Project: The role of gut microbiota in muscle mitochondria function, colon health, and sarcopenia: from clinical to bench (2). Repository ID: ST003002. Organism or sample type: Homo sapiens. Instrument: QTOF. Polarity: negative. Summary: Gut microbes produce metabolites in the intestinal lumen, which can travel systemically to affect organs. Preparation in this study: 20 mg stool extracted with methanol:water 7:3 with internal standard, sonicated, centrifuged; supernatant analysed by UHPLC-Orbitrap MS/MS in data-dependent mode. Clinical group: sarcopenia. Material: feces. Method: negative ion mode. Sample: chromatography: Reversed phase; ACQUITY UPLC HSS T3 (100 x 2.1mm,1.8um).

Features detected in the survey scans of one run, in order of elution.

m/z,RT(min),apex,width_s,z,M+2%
608.232,7.03,7.5e2,3,-,-
405.264,7.03,4.8e2,2,-,-
467.277,7.03,3.7e2,12,-,-
239.164,7.04,9.1e2,3,-,-
279.157,7.04,6.3e2,2,-,-
169.159,7.04,2.7e2,7,-,-
382.039,7.04,5.3e2,2,-,-
495.367,7.04,4.6e2,2,-,-
194.956,7.04,3.8e2,9,-,-
255.066,7.05,7.6e2,3,-,-
576.206,7.05,4.8e2,2,-,-
317.149,7.05,4.8e2,11,-,-
243.791,7.06,2.6e2,5,-,-
203.832,7.07,3.8e2,3,-,-
451.305,7.08,1.2e3,3,-,-
427.262,7.08,5.0e2,3,-,-
195.768,7.09,4.1e2,4,-,-
449.325,7.09,3.8e2,2,-,-
191.858,7.09,2.8e2,5,-,-
172.883,7.09,4.9e2,7,-,-
270.974,7.09,3.0e2,8,-,-
197.962,7.09,2.6e2,3,-,-
213.186,7.10,6.7e2,4,-,-
406.150,7.10,3.9e2,7,-,-
155.144,7.11,8.0e2,35,-,-
487.317,7.14,3.2e2,4,-,-
511.363,7.14,4.0e2,6,-,-
671.291,7.15,8.0e2,5,-,-
613.298,7.16,1.3e3,5,1,-
653.291,7.16,9.8e2,5,-,-
1061.548,7.16,7.7e2,4,1,-
625.277,7.16,7.4e2,5,-,-
676.292,7.16,7.3e2,5,1,-
545.311,7.16,4.9e2,5,-,-
687.272,7.16,4.2e2,4,-,-
752.156,7.16,3.8e2,2,-,-
287.140,7.16,3.6e2,3,-,-
674.278,7.16,3.6e2,3,-,-
467.277,7.16,3.1e2,6,-,-
634.888,7.16,2.5e2,3,-,-
691.242,7.17,9.1e2,5,1,-
689.283,7.17,8.8e2,5,1,-
356.171,7.17,8.1e2,4,-,-
161.914,7.17,3.2e2,3,-,-
768.860,7.17,2.8e2,13,-,-
211.000,7.17,2.6e2,3,-,-
621.325,7.18,9.1e2,4,-,-
621.291,7.18,3.9e2,4,-,-
155.865,7.19,1.2e3,6,-,-
556.329,7.19,8.8e2,5,1,-
684.322,7.19,6.3e2,3,-,-
499.916,7.19,2.8e2,10,-,-
364.938,7.19,3.4e2,15,-,-
495.330,7.19,3.0e2,6,-,-
391.284,7.21,1.1e3,3,-,-
267.123,7.21,9.8e2,4,-,-
193.816,7.21,4.0e2,8,-,-
257.172,7.23,5.3e2,8,-,-
983.989,7.24,4.0e2,220,-,-
650.865,7.25,2.2e2,5,-,-
223.840,7.26,3.5e2,14,-,-
203.832,7.26,2.6e2,12,-,-
198.907,7.29,5.6e2,15,-,-
224.827,7.30,3.8e2,8,-,-
449.291,7.30,3.2e2,2,-,-
556.329,7.31,1.2e3,4,1,-
211.946,7.31,8.3e2,14,-,-
669.365,7.31,4.7e2,3,-,-
297.166,7.31,2.8e2,3,-,-
393.276,7.32,2.9e2,2,-,-
197.906,7.33,1.1e3,14,-,-
270.974,7.33,3.3e2,10,-,-
143.991,7.33,3.2e2,4,-,-
465.301,7.35,2.9e2,3,-,-
313.238,7.36,4.0e2,3,-,-
222.831,7.36,3.9e2,6,-,-
279.767,7.36,3.5e2,5,-,-
553.319,7.36,3.1e2,3,-,-
201.834,7.37,4.5e2,22,-,-
199.902,7.37,4.1e2,13,-,-
189.861,7.37,4.1e2,46,-,-
193.816,7.37,3.3e2,8,-,-
141.868,7.37,3.2e2,4,-,-
210.949,7.38,8.8e2,13,-,-
191.858,7.38,3.5e2,16,-,-
467.277,7.38,3.5e2,16,-,-
119.947,7.38,3.3e2,10,-,-
241.180,7.38,4.0e2,19,-,-
482.288,7.40,2.6e2,3,-,-
284.931,7.41,2.3e2,3,-,-
465.310,7.42,3.5e2,3,-,-
170.887,7.43,8.1e2,22,-,-
211.000,7.44,3.9e2,13,-,-
364.938,7.44,2.9e2,11,-,-
424.245,7.46,6.5e2,3,-,-
451.215,7.46,3.2e2,6,-,-
529.865,7.46,2.6e2,3,-,-
506.347,7.47,5.7e2,3,-,-
529.198,7.48,5.2e2,20,-,-
591.189,7.48,5.1e2,23,-,-
